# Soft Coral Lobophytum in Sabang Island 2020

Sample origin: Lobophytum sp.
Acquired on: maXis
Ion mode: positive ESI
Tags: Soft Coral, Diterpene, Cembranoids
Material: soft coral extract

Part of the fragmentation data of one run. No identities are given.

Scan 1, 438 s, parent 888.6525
<pre>
{104.0756, 41.3}
{184.0531, 29.3}
{350.0349, 6.9}
{482.3592, 34.1}
{483.3586, 7.1}
{510.3941, 26.2}
{511.3870, 7.4}
{520.5031, 11.5}
{870.6366, 8.4}
{888.6492, 100.0}
</pre>

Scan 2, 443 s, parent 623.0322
<pre>
{393.9615, 17.6}
{413.9727, 10.1}
{415.9646, 9.5}
{455.9808, 14.4}
{475.9895, 15.0}
{477.9839, 27.5}
{540.0032, 78.0}
{541.0046, 8.5}
{558.0145, 23.0}
{623.0323, 100.0}
</pre>

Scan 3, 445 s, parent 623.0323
<pre>
{351.9516, 9.7}
{393.9624, 21.5}
{413.9696, 14.7}
{455.9823, 17.4}
{475.9887, 17.3}
{477.9851, 31.6}
{540.0036, 85.5}
{541.0080, 9.8}
{558.0144, 26.6}
{623.0312, 100.0}
</pre>

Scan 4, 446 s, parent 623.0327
<pre>
{393.9625, 19.3}
{413.9694, 14.4}
{415.9669, 13.2}
{455.9825, 17.4}
{475.9879, 17.3}
{477.9849, 29.7}
{540.0039, 76.0}
{541.0081, 10.3}
{558.0161, 24.8}
{623.0314, 100.0}
</pre>

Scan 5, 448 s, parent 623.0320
<pre>
{331.9437, 10.5}
{393.9617, 20.8}
{413.9690, 12.7}
{415.9682, 12.2}
{455.9819, 18.8}
{475.9907, 16.3}
{477.9856, 31.8}
{540.0028, 83.9}
{558.0154, 26.5}
{623.0323, 100.0}
</pre>

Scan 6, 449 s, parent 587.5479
<pre>
{226.9318, 4.6}
{268.9234, 4.3}
{287.0126, 4.1}
{288.0089, 4.6}
{585.3519, 4.3}
{587.5477, 100.0}
</pre>

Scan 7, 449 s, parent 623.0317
<pre>
{331.9421, 9.7}
{393.9630, 17.7}
{415.9655, 10.8}
{455.9817, 13.6}
{475.9883, 16.9}
{477.9847, 29.5}
{540.0046, 72.4}
{541.0036, 7.8}
{558.0157, 27.7}
{623.0314, 100.0}
</pre>

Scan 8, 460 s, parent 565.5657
<pre>
{226.9331, 8.6}
{281.2778, 21.9}
{282.2659, 100.0}
{283.2695, 15.0}
{299.2909, 23.2}
{309.3111, 15.0}
{310.2995, 83.0}
{311.3014, 17.5}
{327.3327, 17.5}
{565.5682, 8.6}
</pre>

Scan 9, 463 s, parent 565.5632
<pre>
{251.1103, 6.0}
{281.2762, 15.5}
{282.2649, 100.0}
{283.2655, 15.5}
{299.2910, 23.3}
{309.3128, 21.8}
{310.2998, 87.5}
{311.3045, 18.8}
{327.3263, 27.5}
{565.5649, 8.9}
</pre>

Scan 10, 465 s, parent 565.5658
<pre>
{90.9415, 9.8}
{184.8656, 8.0}
{282.2640, 100.0}
{283.2722, 14.8}
{299.2950, 12.9}
{309.3156, 14.6}
{310.2976, 84.3}
{311.2975, 17.5}
{312.3083, 7.8}
{327.3269, 24.6}
</pre>

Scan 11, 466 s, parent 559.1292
<pre>
{128.9294, 1.4}
{224.9049, 1.4}
{226.8671, 1.2}
{355.1731, 1.3}
{559.1307, 100.0}
</pre>

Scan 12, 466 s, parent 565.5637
<pre>
{281.2801, 27.1}
{282.2654, 100.0}
{283.2680, 33.5}
{299.2949, 29.0}
{309.3143, 13.4}
{310.2982, 76.3}
{327.3262, 36.2}
{328.3241, 8.6}
{562.1318, 21.7}
{563.1273, 26.4}
</pre>

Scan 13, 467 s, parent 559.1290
<pre>
{225.0354, 0.9}
{299.0493, 0.5}
{355.0594, 0.5}
{357.0626, 0.8}
{559.1295, 100.0}
</pre>

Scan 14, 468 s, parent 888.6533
<pre>
{104.0747, 45.4}
{184.0512, 27.5}
{368.0413, 7.8}
{482.3539, 20.8}
{510.3902, 24.2}
{511.3910, 6.6}
{520.5053, 17.7}
{701.6251, 7.3}
{870.6414, 10.4}
{888.6504, 100.0}
</pre>

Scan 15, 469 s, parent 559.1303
<pre>
{90.9425, 1.5}
{355.0613, 1.3}
{373.0895, 1.4}
{559.1290, 100.0}
</pre>

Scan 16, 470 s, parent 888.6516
<pre>
{104.0747, 40.9}
{184.0504, 16.8}
{482.3551, 34.4}
{483.3629, 10.2}
{510.3891, 37.7}
{511.3884, 11.0}
{520.5025, 16.3}
{870.6447, 9.4}
{871.6558, 8.9}
{888.6513, 100.0}
</pre>

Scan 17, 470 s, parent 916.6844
<pre>
{104.0743, 34.9}
{184.0491, 24.6}
{226.9325, 6.5}
{368.0414, 7.1}
{510.3899, 41.9}
{511.3893, 8.3}
{548.5438, 7.0}
{898.6684, 7.4}
{899.6613, 6.7}
{916.6876, 100.0}
</pre>

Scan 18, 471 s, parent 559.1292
<pre>
{107.9332, 2.7}
{226.9368, 2.9}
{311.2811, 2.6}
{359.2122, 3.1}
{559.1281, 100.0}
</pre>

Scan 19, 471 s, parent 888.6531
<pre>
{104.0751, 42.3}
{184.0516, 27.2}
{482.3581, 27.8}
{483.3599, 7.0}
{510.3907, 34.2}
{520.5067, 10.9}
{521.5098, 13.3}
{587.5414, 7.1}
{870.6446, 12.0}
{888.6541, 100.0}
</pre>

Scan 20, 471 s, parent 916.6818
<pre>
{104.0747, 48.9}
{184.0532, 31.1}
{185.0529, 6.0}
{510.3895, 53.3}
{511.3910, 22.3}
{530.5230, 6.4}
{548.5396, 16.5}
{572.3481, 9.1}
{898.6735, 8.5}
{916.6845, 100.0}
</pre>

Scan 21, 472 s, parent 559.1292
<pre>
{200.9282, 3.3}
{242.8457, 3.0}
{321.1219, 3.5}
{559.1288, 100.0}
</pre>

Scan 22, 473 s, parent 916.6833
<pre>
{104.0744, 32.7}
{184.0507, 25.8}
{492.3761, 7.7}
{510.3880, 59.2}
{511.3915, 17.8}
{546.5325, 5.2}
{548.5359, 5.7}
{898.6699, 8.8}
{899.6711, 5.5}
{916.6826, 100.0}
</pre>

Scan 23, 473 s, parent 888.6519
<pre>
{104.0746, 33.1}
{184.0510, 23.9}
{464.3421, 5.7}
{482.3605, 24.2}
{483.3560, 15.7}
{510.3869, 25.7}
{511.3852, 5.7}
{520.5150, 10.0}
{572.3467, 6.1}
{888.6514, 100.0}
</pre>

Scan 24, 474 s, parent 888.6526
<pre>
{104.0749, 54.8}
{184.0522, 26.9}
{482.3555, 19.1}
{483.3582, 10.2}
{510.3872, 18.8}
{511.3871, 9.5}
{520.5070, 7.6}
{870.6439, 8.1}
{871.6407, 4.7}
{888.6536, 100.0}
</pre>

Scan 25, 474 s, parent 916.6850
<pre>
{104.0747, 40.3}
{184.0511, 27.0}
{510.3896, 64.8}
{511.3895, 22.0}
{548.5367, 14.2}
{549.5460, 6.6}
{572.3487, 6.1}
{898.6725, 10.0}
{899.6617, 5.5}
{916.6815, 100.0}
</pre>

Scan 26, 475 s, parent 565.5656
<pre>
{281.2838, 16.6}
{282.2646, 91.7}
{283.2672, 21.2}
{284.2765, 10.8}
{299.2910, 29.4}
{309.3157, 13.7}
{310.2975, 100.0}
{311.3028, 24.6}
{327.3248, 24.0}
{563.1349, 8.0}
</pre>

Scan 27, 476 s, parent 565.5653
<pre>
{281.2802, 18.0}
{282.2661, 100.0}
{283.2689, 26.1}
{299.2912, 20.2}
{300.2997, 14.8}
{309.3086, 14.4}
{310.2988, 88.7}
{311.3014, 19.6}
{327.3257, 20.8}
{328.3283, 7.2}
</pre>

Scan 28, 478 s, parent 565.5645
<pre>
{281.2819, 18.6}
{282.2646, 89.2}
{283.2668, 27.1}
{299.2938, 23.6}
{309.3109, 17.3}
{310.2974, 100.0}
{311.3003, 18.3}
{327.3279, 36.5}
{328.3289, 10.7}
{565.5632, 9.6}
</pre>

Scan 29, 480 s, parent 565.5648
<pre>
{226.9352, 9.4}
{281.2793, 22.6}
{282.2645, 100.0}
{283.2672, 17.0}
{299.2923, 28.8}
{300.2988, 8.1}
{309.3143, 18.6}
{310.2986, 93.2}
{311.2990, 25.5}
{327.3272, 19.8}
</pre>

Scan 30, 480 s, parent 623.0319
<pre>
{331.9419, 11.0}
{393.9623, 19.7}
{413.9687, 16.3}
{415.9640, 10.6}
{455.9824, 16.2}
{475.9904, 19.3}
{477.9848, 32.7}
{540.0045, 87.4}
{558.0140, 28.8}
{623.0316, 100.0}
</pre>

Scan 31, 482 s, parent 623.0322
<pre>
{331.9422, 8.7}
{393.9617, 20.1}
{413.9698, 13.4}
{415.9642, 13.2}
{455.9829, 15.2}
{475.9887, 22.0}
{477.9846, 32.1}
{540.0046, 79.9}
{558.0142, 28.1}
{623.0307, 100.0}
</pre>

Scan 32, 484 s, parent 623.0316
<pre>
{331.9438, 12.3}
{393.9634, 18.7}
{413.9692, 10.5}
{415.9658, 13.8}
{455.9811, 15.1}
{475.9898, 19.5}
{477.9853, 36.8}
{540.0034, 90.0}
{558.0145, 26.8}
{623.0322, 100.0}
</pre>

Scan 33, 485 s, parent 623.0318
<pre>
{331.9424, 9.2}
{393.9621, 20.2}
{413.9712, 11.4}
{415.9641, 12.0}
{455.9825, 17.6}
{475.9885, 18.8}
{477.9845, 35.0}
{540.0032, 87.2}
{558.0143, 29.5}
{623.0316, 100.0}
</pre>

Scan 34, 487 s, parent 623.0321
<pre>
{331.9441, 10.7}
{393.9631, 16.1}
{415.9653, 11.4}
{455.9828, 16.5}
{475.9882, 16.9}
{477.9848, 28.6}
{540.0040, 86.3}
{541.0071, 10.0}
{558.0157, 23.5}
{623.0322, 100.0}
</pre>

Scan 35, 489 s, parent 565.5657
<pre>
{281.2803, 21.4}
{282.2645, 100.0}
{283.2674, 14.4}
{284.2737, 9.8}
{299.2908, 10.5}
{309.3138, 21.6}
{310.2969, 82.4}
{311.2999, 23.5}
{327.3220, 21.1}
{346.7838, 5.7}
</pre>

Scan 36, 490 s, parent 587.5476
<pre>
{90.9405, 5.5}
{254.8848, 3.8}
{346.7770, 5.0}
{587.5496, 100.0}
</pre>

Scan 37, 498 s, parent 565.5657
<pre>
{184.8656, 9.5}
{242.8303, 10.5}
{282.2646, 100.0}
{283.2662, 14.9}
{299.2937, 13.0}
{309.3139, 19.4}
{310.2986, 83.3}
{311.2999, 12.6}
{327.3248, 13.9}
{346.7752, 12.2}
</pre>

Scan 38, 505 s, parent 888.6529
<pre>
{104.0749, 42.4}
{184.0501, 21.4}
{482.3601, 25.2}
{483.3530, 6.1}
{510.3890, 31.9}
{520.5060, 7.2}
{701.6091, 10.5}
{702.6113, 6.0}
{871.6516, 6.7}
{888.6508, 100.0}
</pre>

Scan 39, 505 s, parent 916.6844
<pre>
{104.0742, 41.0}
{184.0491, 22.3}
{226.9335, 4.6}
{492.3779, 6.7}
{510.3890, 48.3}
{511.3906, 29.3}
{548.5416, 7.5}
{573.3483, 6.7}
{898.6758, 12.4}
{916.6855, 100.0}
</pre>

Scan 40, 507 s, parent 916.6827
<pre>
{104.0749, 41.7}
{184.0508, 33.6}
{284.8013, 5.9}
{368.0426, 5.3}
{510.3888, 52.2}
{511.3923, 12.9}
{548.5438, 15.4}
{572.3403, 13.4}
{898.6674, 9.8}
{916.6843, 100.0}
</pre>

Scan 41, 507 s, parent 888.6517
<pre>
{104.0741, 50.8}
{184.0494, 28.1}
{482.3596, 35.9}
{510.3905, 28.7}
{511.3910, 7.9}
{701.6090, 9.7}
{702.6161, 6.8}
{870.6439, 7.5}
{886.6205, 7.6}
{888.6531, 100.0}
</pre>

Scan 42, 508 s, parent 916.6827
<pre>
{104.0746, 51.5}
{184.0509, 16.0}
{492.3892, 4.8}
{510.3868, 53.5}
{511.3939, 14.6}
{512.3911, 5.7}
{548.5391, 5.9}
{572.3431, 6.7}
{898.6749, 5.1}
{916.6815, 100.0}
</pre>

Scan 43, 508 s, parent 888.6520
<pre>
{104.0740, 56.2}
{184.0509, 22.6}
{482.3560, 34.8}
{510.3879, 22.3}
{511.3918, 8.3}
{520.5143, 6.4}
{701.6108, 14.3}
{702.6160, 14.4}
{870.6342, 8.0}
{888.6545, 100.0}
</pre>

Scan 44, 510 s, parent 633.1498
<pre>
{80.9122, 1.9}
{184.8669, 6.0}
{185.8695, 3.7}
{226.9321, 2.0}
{244.8246, 1.8}
{294.8533, 2.9}
{346.7808, 1.9}
{359.0192, 2.3}
{359.0504, 2.1}
{633.1513, 100.0}
</pre>

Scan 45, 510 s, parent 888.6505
<pre>
{104.0749, 39.5}
{184.0516, 23.9}
{482.3518, 27.0}
{483.3586, 13.5}
{510.3923, 21.3}
{520.5103, 6.0}
{701.6075, 11.1}
{870.6332, 11.2}
{871.6438, 6.2}
{888.6533, 100.0}
</pre>

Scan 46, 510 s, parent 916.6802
<pre>
{104.0754, 32.3}
{184.0516, 19.3}
{492.3775, 5.6}
{510.3903, 63.1}
{511.3907, 17.6}
{512.3997, 5.4}
{548.5396, 5.4}
{572.3489, 10.7}
{590.3579, 7.7}
{916.6820, 100.0}
</pre>

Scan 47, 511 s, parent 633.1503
<pre>
{184.8650, 1.5}
{225.0589, 0.6}
{281.0344, 0.9}
{294.8493, 0.8}
{355.0630, 0.9}
{356.0602, 1.0}
{357.0557, 1.6}
{358.0613, 0.9}
{373.0980, 0.7}
{633.1500, 100.0}
</pre>

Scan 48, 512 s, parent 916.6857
<pre>
{104.0751, 51.5}
{184.0523, 14.7}
{510.3867, 60.5}
{511.3883, 16.4}
{548.5476, 7.6}
{549.5378, 6.8}
{572.3444, 5.6}
{633.1457, 7.5}
{898.6699, 11.6}
{916.6830, 100.0}
</pre>

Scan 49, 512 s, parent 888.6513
<pre>
{104.0745, 32.4}
{184.0511, 30.4}
{482.3571, 26.0}
{483.3621, 6.6}
{510.3893, 37.0}
{544.3145, 7.3}
{701.6168, 13.1}
{870.6417, 8.6}
{871.6549, 7.3}
{888.6560, 100.0}
</pre>

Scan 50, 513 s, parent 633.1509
<pre>
{158.9370, 1.9}
{184.8690, 4.3}
{242.8305, 2.2}
{252.8578, 1.9}
{292.8921, 1.9}
{294.8536, 1.7}
{301.0480, 1.9}
{320.8573, 1.6}
{358.8246, 1.9}
{633.1506, 100.0}
</pre>

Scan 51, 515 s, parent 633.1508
<pre>
{95.0505, 3.1}
{97.0707, 3.3}
{184.8651, 8.1}
{216.9060, 3.5}
{252.8563, 4.0}
{284.7979, 4.5}
{355.0671, 4.1}
{633.1506, 100.0}
</pre>

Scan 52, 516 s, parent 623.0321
<pre>
{393.9619, 19.2}
{413.9698, 12.4}
{415.9664, 11.2}
{455.9828, 16.9}
{475.9906, 21.6}
{477.9850, 31.1}
{540.0042, 96.0}
{541.0074, 9.8}
{558.0144, 26.3}
{623.0331, 100.0}
</pre>

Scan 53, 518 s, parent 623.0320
<pre>
{331.9435, 10.1}
{393.9619, 13.7}
{415.9658, 9.3}
{455.9830, 12.7}
{475.9884, 15.3}
{477.9847, 30.1}
{540.0033, 77.8}
{541.0056, 10.5}
{558.0151, 24.5}
{623.0318, 100.0}
</pre>

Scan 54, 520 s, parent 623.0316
<pre>
{393.9629, 24.2}
{413.9696, 14.6}
{415.9667, 11.9}
{455.9820, 20.4}
{475.9876, 20.9}
{477.9862, 33.2}
{540.0037, 91.7}
{541.0062, 11.1}
{558.0150, 27.8}
{623.0319, 100.0}
</pre>

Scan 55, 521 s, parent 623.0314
<pre>
{331.9412, 12.1}
{393.9626, 17.6}
{415.9656, 12.7}
{455.9820, 16.3}
{475.9912, 17.0}
{477.9840, 35.9}
{540.0038, 84.4}
{541.0074, 10.1}
{558.0161, 29.4}
{623.0315, 100.0}
</pre>

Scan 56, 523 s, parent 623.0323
<pre>
{331.9432, 8.4}
{393.9617, 20.2}
{413.9720, 13.3}
{415.9654, 9.3}
{455.9820, 15.5}
{475.9884, 15.8}
{477.9846, 32.5}
{540.0032, 83.5}
{558.0151, 25.3}
{623.0322, 100.0}
</pre>

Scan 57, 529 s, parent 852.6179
<pre>
{99.0823, 8.9}
{155.1510, 8.4}
{184.0526, 20.0}
{284.8017, 8.0}
{309.3033, 7.9}
{428.3109, 9.8}
{446.7155, 6.6}
{667.6003, 100.0}
{668.6028, 63.5}
{669.6146, 9.1}
</pre>

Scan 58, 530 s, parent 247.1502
<pre>
{107.0280, 6.1}
{124.0562, 100.0}
{125.0558, 9.7}
{148.0607, 10.2}
{149.0614, 5.3}
{165.0848, 11.9}
</pre>

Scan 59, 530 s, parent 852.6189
<pre>
{141.1371, 6.6}
{184.0497, 18.6}
{216.9013, 6.8}
{243.1920, 6.5}
{284.7952, 7.2}
{428.3152, 10.6}
{667.6028, 100.0}
{668.6084, 49.1}
{669.6094, 16.9}
{670.6102, 6.6}
</pre>

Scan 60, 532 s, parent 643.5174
<pre>
{262.2360, 30.2}
{263.2420, 14.0}
{264.2525, 14.1}
{500.4825, 64.9}
{501.4796, 16.8}
{502.4901, 27.2}
{518.4906, 100.0}
{519.4924, 33.5}
{520.5043, 31.5}
{625.5077, 16.6}
</pre>

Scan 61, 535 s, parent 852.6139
<pre>
{127.1202, 5.2}
{184.0506, 7.9}
{184.8642, 6.3}
{284.7958, 13.0}
{346.7783, 10.9}
{667.6059, 100.0}
{668.6095, 43.4}
{669.6305, 6.6}
{670.6192, 5.6}
{850.7365, 6.6}
</pre>

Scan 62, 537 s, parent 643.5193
<pre>
{184.8675, 20.1}
{262.2386, 69.5}
{263.2377, 13.8}
{264.2496, 14.2}
{280.2480, 28.7}
{500.4798, 100.0}
{501.4835, 39.8}
{518.4916, 98.4}
{519.4970, 38.3}
{520.4997, 22.3}
</pre>

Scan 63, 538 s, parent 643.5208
<pre>
{200.9301, 13.4}
{262.2356, 84.7}
{263.2382, 21.4}
{280.2493, 21.6}
{500.4784, 100.0}
{501.4817, 42.7}
{502.4863, 19.1}
{518.4920, 99.6}
{519.4953, 43.0}
{520.5106, 14.2}
</pre>

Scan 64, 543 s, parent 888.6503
<pre>
{104.0732, 38.6}
{154.9866, 6.7}
{184.0479, 23.3}
{446.7069, 13.6}
{482.3555, 47.9}
{483.3546, 13.5}
{510.3891, 28.7}
{511.3916, 11.9}
{702.6135, 7.2}
{888.6513, 100.0}
</pre>

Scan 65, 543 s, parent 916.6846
<pre>
{104.0751, 43.5}
{124.9712, 6.1}
{184.0488, 24.0}
{410.7525, 5.8}
{492.3821, 6.1}
{510.3920, 73.3}
{511.4002, 14.3}
{572.3475, 7.8}
{898.6689, 10.7}
{916.6842, 100.0}
</pre>

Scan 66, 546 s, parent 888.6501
<pre>
{104.0746, 38.1}
{184.0503, 15.9}
{284.7998, 9.1}
{482.3564, 21.6}
{483.3607, 8.9}
{492.3751, 7.3}
{510.3902, 24.2}
{701.6110, 16.7}
{870.6446, 7.6}
{888.6519, 100.0}
</pre>

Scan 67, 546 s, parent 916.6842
<pre>
{104.0742, 34.9}
{184.0494, 20.9}
{284.7981, 11.0}
{446.7124, 11.4}
{447.7095, 7.2}
{510.3865, 45.4}
{511.3950, 15.0}
{898.6583, 8.4}
{899.6697, 8.4}
{916.6807, 100.0}
</pre>

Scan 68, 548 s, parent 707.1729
<pre>
{184.8672, 3.2}
{200.9298, 1.6}
{226.9305, 1.5}
{284.7956, 4.0}
{339.1674, 1.4}
{341.1878, 1.8}
{344.7625, 1.4}
{444.7226, 1.6}
{446.7028, 1.5}
{707.1713, 100.0}
</pre>

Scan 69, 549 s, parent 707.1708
<pre>
{184.8664, 3.3}
{200.9350, 1.0}
{223.0471, 1.2}
{284.7970, 1.7}
{284.9974, 0.9}
{286.9971, 0.9}
{300.0431, 0.7}
{347.7699, 0.8}
{356.0600, 1.0}
{707.1696, 100.0}
</pre>

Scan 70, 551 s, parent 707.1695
<pre>
{104.0389, 3.7}
{107.9371, 4.1}
{175.0123, 3.2}
{184.8633, 7.7}
{200.9311, 3.9}
{280.8111, 3.6}
{284.8018, 4.1}
{341.1861, 3.3}
{352.7913, 3.8}
{707.1704, 100.0}
</pre>

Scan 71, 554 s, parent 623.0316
<pre>
{393.9628, 18.2}
{413.9700, 14.7}
{415.9671, 13.9}
{455.9851, 17.6}
{475.9907, 17.8}
{477.9851, 32.0}
{540.0042, 90.5}
{541.0046, 9.2}
{558.0140, 25.8}
{623.0314, 100.0}
</pre>

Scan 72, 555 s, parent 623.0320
<pre>
{331.9418, 12.3}
{351.9499, 9.7}
{393.9638, 16.1}
{415.9657, 13.2}
{455.9843, 14.9}
{475.9899, 22.0}
{477.9853, 32.1}
{540.0037, 82.2}
{558.0146, 27.2}
{623.0309, 100.0}
</pre>

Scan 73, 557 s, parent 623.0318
<pre>
{331.9424, 8.4}
{393.9630, 17.3}
{413.9710, 11.9}
{415.9636, 12.1}
{455.9835, 15.6}
{475.9895, 17.2}
{477.9865, 31.4}
{540.0032, 85.3}
{558.0139, 24.0}
{623.0317, 100.0}
</pre>

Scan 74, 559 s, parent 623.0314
<pre>
{331.9419, 9.5}
{393.9641, 18.3}
{413.9679, 11.3}
{415.9650, 11.8}
{455.9828, 17.8}
{475.9897, 19.3}
{477.9838, 33.5}
{540.0029, 90.3}
{558.0150, 29.0}
{623.0311, 100.0}
</pre>

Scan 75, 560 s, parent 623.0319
<pre>
{331.9436, 8.9}
{393.9622, 16.3}
{413.9705, 11.4}
{415.9659, 12.9}
{455.9828, 16.2}
{475.9908, 18.6}
{477.9854, 31.6}
{540.0028, 83.8}
{558.0127, 24.8}
{623.0322, 100.0}
</pre>

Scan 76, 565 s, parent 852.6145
<pre>
{71.0481, 7.6}
{85.0647, 9.9}
{113.1015, 9.6}
{190.8777, 8.9}
{284.8026, 8.7}
{309.3019, 8.2}
{428.3028, 7.6}
{667.6022, 100.0}
{668.6033, 53.8}
{669.5945, 10.9}
</pre>

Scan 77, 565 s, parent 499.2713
<pre>
{90.9417, 4.3}
{128.9232, 3.1}
{158.9388, 6.1}
{184.8660, 27.8}
{226.9338, 4.6}
{252.8576, 4.9}
{284.7961, 7.8}
{339.1790, 3.8}
{346.7842, 3.6}
{499.2709, 100.0}
</pre>

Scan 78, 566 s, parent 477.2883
<pre>
{147.0876, 5.3}
{176.9874, 6.6}
{184.8657, 11.0}
{253.0260, 100.0}
{254.0333, 14.4}
{271.0377, 11.4}
{309.0922, 59.9}
{310.0970, 11.0}
{365.1574, 34.5}
{366.1590, 12.4}
</pre>

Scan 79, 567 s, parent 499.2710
<pre>
{90.9420, 5.3}
{162.8807, 5.0}
{184.8662, 20.7}
{226.9262, 4.0}
{252.8600, 6.7}
{284.7958, 6.3}
{285.7978, 3.8}
{346.7753, 5.4}
{441.2098, 4.3}
{499.2699, 100.0}
</pre>

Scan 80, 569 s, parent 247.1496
<pre>
{107.0280, 11.7}
{124.0574, 100.0}
{125.0610, 5.6}
{148.0598, 26.6}
{149.0648, 4.9}
{165.0914, 8.3}
{230.8749, 7.7}
</pre>

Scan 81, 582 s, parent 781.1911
<pre>
{184.0495, 2.4}
{184.8656, 2.4}
{216.9031, 4.9}
{223.0466, 3.3}
{226.9346, 2.4}
{284.7989, 4.6}
{352.7928, 2.4}
{355.0610, 4.2}
{357.0562, 4.7}
{781.1909, 100.0}
</pre>

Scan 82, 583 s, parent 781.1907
<pre>
{184.8651, 4.2}
{223.0450, 3.2}
{226.9340, 3.8}
{301.0450, 3.3}
{342.7646, 6.1}
{355.0594, 4.7}
{356.0617, 3.1}
{357.0562, 4.1}
{506.6743, 3.0}
{781.1895, 100.0}
</pre>

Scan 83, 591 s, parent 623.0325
<pre>
{393.9627, 21.7}
{413.9745, 12.2}
{415.9670, 11.2}
{455.9827, 18.7}
{475.9897, 22.2}
{477.9844, 33.9}
{540.0048, 93.7}
{541.0051, 9.3}
{558.0141, 29.9}
{623.0324, 100.0}
</pre>

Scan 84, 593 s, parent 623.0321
<pre>
{331.9428, 13.9}
{393.9618, 23.1}
{413.9725, 14.8}
{415.9654, 13.9}
{455.9825, 18.2}
{475.9893, 21.6}
{477.9817, 32.2}
{540.0043, 92.0}
{558.0150, 33.5}
{623.0318, 100.0}
</pre>

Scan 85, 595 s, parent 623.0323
<pre>
{351.9488, 11.1}
{393.9623, 24.7}
{413.9707, 14.2}
{455.9812, 18.1}
{475.9895, 16.4}
{477.9846, 31.5}
{540.0041, 83.2}
{541.0075, 13.6}
{558.0164, 27.7}
{623.0320, 100.0}
</pre>

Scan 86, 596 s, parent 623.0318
<pre>
{331.9434, 10.3}
{393.9631, 16.3}
{413.9708, 13.3}
{455.9823, 13.2}
{475.9868, 20.0}
{477.9842, 32.2}
{540.0040, 91.0}
{541.0018, 8.6}
{558.0121, 28.6}
{623.0304, 100.0}
</pre>

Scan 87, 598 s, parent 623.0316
<pre>
{331.9429, 9.3}
{393.9626, 13.9}
{413.9712, 8.8}
{415.9652, 9.2}
{455.9854, 14.5}
{475.9901, 14.6}
{477.9847, 29.2}
{540.0045, 73.2}
{558.0144, 24.2}
{623.0332, 100.0}
</pre>

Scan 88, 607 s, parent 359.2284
<pre>
{90.9426, 10.0}
{95.0523, 7.5}
{107.0566, 6.4}
{123.0515, 4.6}
{133.0741, 5.9}
{184.8671, 18.8}
{190.8763, 4.6}
{357.1945, 12.6}
{359.2268, 100.0}
</pre>

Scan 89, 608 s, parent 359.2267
<pre>
{90.9431, 6.3}
{133.0710, 4.9}
{171.0951, 6.3}
{184.8655, 7.0}
{203.1233, 6.0}
{303.1143, 6.2}
{313.1626, 5.8}
{313.1850, 7.5}
{357.1911, 11.4}
{359.2314, 100.0}
</pre>

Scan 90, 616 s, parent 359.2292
<pre>
{90.9445, 4.6}
{123.0502, 4.2}
{157.0746, 6.7}
{158.9392, 5.0}
{174.0785, 3.6}
{184.8635, 12.3}
{227.0140, 3.5}
{343.1893, 3.9}
{357.1940, 24.4}
{359.2306, 100.0}
</pre>

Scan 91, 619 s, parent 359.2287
<pre>
{162.9731, 5.2}
{184.8687, 10.2}
{357.1947, 35.1}
{359.2285, 100.0}
</pre>

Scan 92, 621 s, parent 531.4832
<pre>
{90.9418, 13.0}
{134.9768, 2.7}
{158.9395, 15.6}
{184.8651, 4.7}
{226.9371, 7.1}
{529.4218, 4.3}
{531.4842, 100.0}
</pre>

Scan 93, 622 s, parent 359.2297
<pre>
{90.9429, 9.8}
{107.9337, 4.6}
{184.8660, 16.4}
{215.1224, 6.0}
{222.9603, 4.2}
{231.0839, 5.2}
{315.1814, 10.7}
{357.1948, 13.8}
{359.2289, 100.0}
</pre>

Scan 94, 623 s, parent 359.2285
<pre>
{87.9448, 4.9}
{90.9414, 5.3}
{145.0787, 5.0}
{158.9349, 6.7}
{184.8656, 5.6}
{185.8699, 6.2}
{357.1584, 8.6}
{357.1959, 11.5}
{357.2710, 5.6}
{359.2285, 100.0}
</pre>

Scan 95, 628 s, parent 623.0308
<pre>
{216.9020, 9.9}
{393.9603, 19.7}
{415.9636, 9.7}
{455.9845, 11.9}
{475.9901, 17.7}
{477.9873, 28.8}
{540.0040, 97.8}
{541.0054, 13.0}
{558.0136, 23.3}
{623.0313, 100.0}
</pre>

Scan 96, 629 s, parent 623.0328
<pre>
{226.9345, 8.2}
{289.9328, 11.4}
{393.9654, 9.9}
{415.9652, 10.9}
{455.9804, 19.7}
{475.9877, 19.7}
{477.9815, 28.0}
{540.0044, 85.1}
{558.0126, 25.5}
{623.0297, 100.0}
</pre>

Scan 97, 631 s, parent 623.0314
<pre>
{351.9485, 9.9}
{393.9599, 16.9}
{413.9672, 10.4}
{415.9681, 13.1}
{455.9814, 16.5}
{475.9893, 12.4}
{477.9865, 24.4}
{540.0032, 69.7}
{558.0171, 24.1}
{623.0326, 100.0}
</pre>

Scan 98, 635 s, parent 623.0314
<pre>
{331.9452, 10.9}
{393.9642, 14.7}
{413.9727, 11.7}
{415.9688, 9.7}
{455.9826, 10.4}
{475.9870, 14.6}
{477.9852, 31.4}
{540.0020, 63.5}
{558.0157, 31.3}
{623.0307, 100.0}
</pre>

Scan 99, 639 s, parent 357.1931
<pre>
{184.8653, 14.1}
{355.1769, 65.4}
{355.2188, 11.7}
{357.1933, 100.0}
</pre>

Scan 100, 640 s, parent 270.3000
<pre>
{124.0559, 3.2}
{184.1821, 3.5}
{186.1974, 18.6}
{187.1981, 4.6}
{204.0369, 5.4}
{226.2341, 17.4}
{227.2334, 5.7}
{270.3000, 100.0}
</pre>
